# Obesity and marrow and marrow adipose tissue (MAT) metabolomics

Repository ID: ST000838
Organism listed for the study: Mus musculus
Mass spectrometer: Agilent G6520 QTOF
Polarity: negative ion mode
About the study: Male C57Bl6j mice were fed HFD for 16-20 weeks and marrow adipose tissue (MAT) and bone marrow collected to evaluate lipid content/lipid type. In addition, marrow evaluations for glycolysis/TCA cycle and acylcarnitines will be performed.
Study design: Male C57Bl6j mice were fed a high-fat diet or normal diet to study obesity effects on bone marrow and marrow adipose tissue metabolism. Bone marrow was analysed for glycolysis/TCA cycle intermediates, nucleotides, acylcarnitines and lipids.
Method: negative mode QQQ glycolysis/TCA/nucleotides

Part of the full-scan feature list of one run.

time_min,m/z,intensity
1.95,593.271,2.9e3
1.95,535.254,2.8e3
1.95,459.207,2.6e3
1.95,609.292,2.5e3
1.95,241.112,2.5e3
1.95,116.909,2.4e3
1.95,185.085,2.2e3
1.95,271.120,2.1e3
1.96,59.015,5.8e3
1.96,469.203,5.4e3
1.96,455.185,5.3e3
1.96,373.188,4.5e3
1.96,467.213,3.5e3
1.96,403.198,3.1e3
1.96,409.181,3.0e3
1.96,405.190,2.8e3
1.96,533.251,2.5e3
1.96,345.157,2.1e3
1.98,108.998,1.3e4
1.98,463.225,5.2e3
1.98,371.161,2.3e3
2.00,123.014,4.5e3
2.00,387.171,2.5e3
2.00,347.174,2.2e3
2.05,543.240,1.0e4
2.05,258.924,6.0e3
2.05,381.144,4.2e3
2.05,409.172,3.4e3
2.05,423.179,3.1e3
2.05,509.237,2.6e3
2.05,479.216,2.5e3
2.06,245.046,3.4e4
2.06,247.043,3.2e4
2.06,411.117,1.6e4
2.06,501.214,1.2e4
2.06,617.274,1.0e4
2.06,499.209,9.9e3
2.06,557.246,8.5e3
2.06,483.210,7.3e3
2.06,425.170,7.1e3
2.06,691.311,6.8e3
2.06,615.281,6.6e3
2.06,209.069,5.8e3
2.06,529.237,5.3e3
2.06,471.208,5.2e3
2.06,119.036,4.3e3
2.06,330.923,4.0e3
2.06,287.058,3.9e3
2.06,246.053,3.6e3
2.06,397.159,3.2e3
2.06,500.219,2.6e3
2.06,472.241,2.5e3
2.06,484.223,2.5e3
2.08,485.215,8.4e3
2.08,427.178,7.4e3
2.08,487.215,5.9e3
2.08,383.149,4.4e3
2.08,367.142,3.2e3
2.08,268.803,2.9e3
2.08,465.220,2.6e3
2.08,395.160,2.4e3
2.10,136.893,1.5e4
2.10,443.179,8.3e3
2.10,407.195,3.1e3
2.10,574.249,2.3e3
2.10,395.167,2.1e3
2.11,134.896,4.3e4
2.11,559.252,9.1e3
2.11,441.178,5.8e3
2.11,457.187,5.5e3
2.11,412.120,3.5e3
2.13,429.186,7.2e3
2.13,135.896,5.7e3
2.13,369.144,4.3e3
2.13,388.144,3.1e3
2.13,311.125,2.5e3
2.13,605.275,2.5e3
2.13,558.249,2.4e3
2.13,317.108,2.4e3
2.13,472.234,2.1e3
2.15,503.217,8.1e3
2.15,261.060,5.3e3
2.15,248.047,4.0e3
2.15,315.116,3.7e3
2.15,355.148,3.2e3
2.15,331.108,3.2e3
2.15,274.055,2.7e3
2.15,417.175,2.5e3
2.15,341.132,2.3e3
2.15,625.316,2.2e3
2.16,329.106,5.6e3
2.16,453.187,3.7e3
2.16,463.201,3.0e3
2.16,372.144,2.6e3
2.18,249.036,1.2e4
2.18,631.283,6.5e3
2.18,283.099,3.6e3
2.18,367.148,2.5e3
2.18,158.913,2.4e3
2.20,621.324,3.9e4
